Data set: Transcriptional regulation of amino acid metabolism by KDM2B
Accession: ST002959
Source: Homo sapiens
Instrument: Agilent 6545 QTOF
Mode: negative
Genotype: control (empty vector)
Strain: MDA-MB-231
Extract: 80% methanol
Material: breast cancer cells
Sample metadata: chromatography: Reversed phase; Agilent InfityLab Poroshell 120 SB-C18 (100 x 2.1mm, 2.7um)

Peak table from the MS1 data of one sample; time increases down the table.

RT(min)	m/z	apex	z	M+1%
15.36	695.0346	4.1e4	-	-
15.36	751.0190	4.1e4	-	-
15.37	477.0177	4.3e4	-	-
15.37	625.0101	4.2e4	-	-
15.37	283.0009	4.0e4	-	-
15.38	409.1086	7.4e4	1	35
15.38	379.0012	4.8e4	-	-
15.38	539.0149	3.8e4	-	-
15.39	765.0356	5.0e4	-	-
15.39	461.0048	4.5e4	-	-
15.39	521.0049	4.2e4	-	-
15.40	497.0243	4.5e4	-	-
15.40	579.0281	4.1e4	-	-
15.40	779.0528	3.6e4	-	-
15.42	500.9996	4.2e4	-	-
15.43	545.0056	4.5e4	-	-
15.45	160.9754	4.9e4	-	-
15.45	348.0598	4.8e4	-	-
15.45	498.2907	4.5e4	1	45
15.45	553.0119	4.3e4	-	-
15.45	665.0037	3.8e4	-	-
15.46	102.9554	8.6e4	-	-
15.46	649.0114	4.1e4	-	-
15.46	545.0236	3.9e4	-	-
15.47	448.3073	7.0e4	1	41
15.47	419.0321	4.8e4	-	-
15.47	589.0114	4.2e4	-	-
15.47	497.0060	3.8e4	-	-
15.48	341.1791	2.5e5	1	22
15.48	206.0499	1.1e5	-	-
15.48	267.1601	7.9e4	-	-
15.48	287.2233	5.6e4	-	-
15.48	501.0364	4.0e4	-	-
15.49	350.0522	9.3e4	-	-
15.50	381.0185	4.2e4	-	-
15.50	488.9986	3.9e4	-	-
15.50	595.0222	3.6e4	-	-
15.51	262.1818	5.4e4	-	-
15.51	451.0024	4.5e4	-	-
15.51	615.0078	4.1e4	-	-
15.51	533.0051	4.0e4	-	-
15.52	305.1870	1.5e5	1	22
15.52	255.2330	8.3e4	1	15
15.53	441.0982	2.1e5	1	26
15.53	146.0111	4.7e4	-	-
15.54	453.2868	2.4e5	1	28
15.54	407.2812	1.1e5	1	25
15.55	453.0991	1.1e5	1	30
15.55	581.0044	3.7e4	-	-
15.55	647.0136	3.7e4	-	-
15.56	250.0569	1.8e5	-	-
15.57	321.2109	7.5e4	-	-
15.57	215.1648	4.5e4	-	-
15.58	241.1810	4.0e4	-	-
15.58	665.0444	3.9e4	-	-
15.59	103.0230	7.2e4	-	-
15.61	797.0426	3.7e4	-	-
15.62	697.0494	4.1e4	-	-
15.62	563.0329	3.9e4	-	-
15.62	499.0026	3.8e4	-	-
15.64	485.0052	4.0e4	-	-
15.64	565.0115	4.0e4	-	-
15.65	293.1795	8.0e4	-	-
15.65	349.0561	7.4e4	-	-
15.65	409.0940	6.6e4	-	-
15.67	315.2545	1.4e5	1	22
15.68	283.1373	5.1e4	-	-
15.68	811.0573	4.0e4	-	-
15.68	453.2868	3.9e4	-	-
15.68	347.0532	3.7e4	-	-
15.69	341.1641	2.8e5	1	19
15.69	234.1862	5.9e4	-	-
15.69	222.0250	4.4e4	-	-
15.71	313.2392	1.5e5	1	23
15.71	357.1751	3.7e4	-	-
15.72	287.2232	2.8e5	1	17
15.75	495.0284	3.7e4	-	-
15.77	257.2121	9.8e4	-	-
15.80	311.2232	6.1e4	1	22
15.81	459.0645	1.7e5	1	29
15.82	229.1809	3.0e5	1	18
15.83	419.0324	4.4e4	-	-
15.84	251.9689	4.6e4	-	-
15.85	847.0402	3.8e4	-	-
15.85	221.9466	3.6e4	-	-
15.86	325.1485	4.5e4	-	-
15.87	470.0878	2.0e5	1	24
15.87	349.1805	4.7e4	1	38
15.88	291.1601	2.8e5	1	18
15.88	235.1700	2.6e5	1	19
15.88	343.2128	5.0e4	-	-
15.88	451.0024	3.8e4	-	-
15.89	160.9754	4.5e4	-	-
15.90	435.0078	3.7e4	-	-
15.91	418.9965	4.2e4	-	-
15.91	253.0104	3.8e4	-	-
15.93	129.0545	5.4e4	-	-
15.93	255.1963	4.0e4	-	-
15.93	451.0383	3.7e4	-	-
15.93	865.0291	3.6e4	-	-
15.94	241.1809	9.9e4	-	-
15.94	301.2022	3.6e4	-	-
15.95	102.9554	8.7e4	-	-
15.96	897.0364	3.6e4	-	-
15.97	329.2336	7.4e4	1	21
15.98	315.2545	2.7e5	1	20
15.98	129.0199	5.1e4	-	-
15.98	160.9753	4.5e4	-	-
16.01	327.2175	5.5e4	-	-
16.02	146.0111	3.9e4	-	-
16.02	449.0058	3.7e4	-	-
16.05	291.1600	2.9e5	1	20
16.05	247.0280	2.2e5	-	-
16.05	201.0219	5.0e4	-	-
16.08	363.0721	4.0e4	-	-
16.10	333.1352	1.0e5	-	-
16.10	419.0323	4.5e4	-	-
16.10	371.1721	4.4e4	-	-
16.11	351.0477	5.6e4	-	-
16.12	439.1188	2.5e5	1	25
16.12	311.2232	6.9e4	1	23
16.13	252.9671	3.9e4	-	-
16.14	307.1585	1.5e5	-	-
16.14	129.0545	4.9e4	-	-
16.15	160.9753	4.3e4	-	-
16.16	146.0303	4.0e4	-	-
16.17	355.1951	4.4e4	-	-
16.19	317.1868	1.3e5	1	17
16.19	371.2436	7.8e4	-	-
16.19	229.1808	6.1e4	-	-
16.20	146.0111	3.7e4	-	-
16.21	291.1600	1.1e5	-	-
16.21	255.1966	3.9e4	-	-
16.23	409.1085	3.9e4	-	-
16.24	415.3188	3.4e5	1	25
16.25	427.0995	2.3e5	1	31
16.25	287.2232	1.8e5	1	15
16.25	291.0079	1.4e5	-	-
16.25	473.1041	7.3e4	1	23
16.28	313.1577	7.6e4	1	23
16.28	129.0199	5.6e4	-	-
16.29	222.0249	4.3e4	-	-
16.31	129.0545	4.8e4	-	-
16.32	517.1288	6.1e4	1	29
16.33	269.2125	2.4e5	1	15
16.35	512.2996	8.0e4	1	25
16.38	397.1386	9.2e4	1	25
16.38	451.0384	3.8e4	-	-
16.41	365.1408	4.1e4	-	-
16.42	311.1686	4.2e4	-	-
16.42	449.0059	3.9e4	-	-
16.45	271.2281	2.7e5	-	-
16.46	163.0387	8.4e4	-	-
16.46	136.9087	4.0e4	-	-
16.48	291.0657	1.6e5	-	-
16.48	311.2232	1.4e5	1	21
16.48	345.0614	5.1e4	-	-
16.50	451.0024	4.1e4	-	-
16.51	315.2176	5.3e4	-	-
16.52	255.1962	1.1e5	-	-
16.52	483.1085	9.9e4	1	30
16.53	247.0279	2.3e5	-	-
16.53	283.2276	7.1e4	-	-
16.53	161.0231	4.9e4	-	-
16.54	299.2226	2.3e5	1	22
16.55	291.0077	1.4e5	-	-
16.55	437.2916	5.7e4	1	34
16.55	416.3382	4.0e4	-	-
16.57	146.0303	5.1e4	-	-
16.59	206.0165	1.0e5	-	-
16.59	512.2995	8.2e4	1	34
16.59	343.2128	3.7e4	-	-
16.60	271.2278	3.4e5	1	15
16.60	333.0805	9.1e4	-	-
16.61	451.0378	4.0e4	-	-
16.63	279.1635	7.9e4	-	-
16.63	503.1308	6.1e4	1	33
16.64	363.0721	4.0e4	-	-
16.66	188.9323	6.1e4	-	-
16.68	371.2437	4.2e4	-	-
16.69	257.1759	6.1e4	-	-
16.74	451.0383	4.0e4	-	-
16.75	243.1963	1.5e5	1	16
16.76	136.9901	1.2e5	-	-
16.77	129.0198	5.4e4	-	-
16.78	271.2279	3.1e5	1	17
16.78	315.2543	1.9e5	1	21
16.79	285.2436	6.6e4	-	-
16.79	222.0248	4.1e4	-	-
16.83	403.0018	3.7e4	-	-
16.84	249.1493	8.2e4	-	-
16.84	283.0005	4.0e4	-	-
16.85	247.0280	2.1e5	-	-
16.86	321.1743	7.3e4	-	-
16.87	416.3385	5.2e4	-	-
16.89	291.0658	1.6e5	-	-
16.92	206.0497	9.3e4	-	-
16.93	429.0363	3.8e4	-	-
16.97	500.2790	8.2e4	1	29
16.98	313.2388	1.8e5	1	25
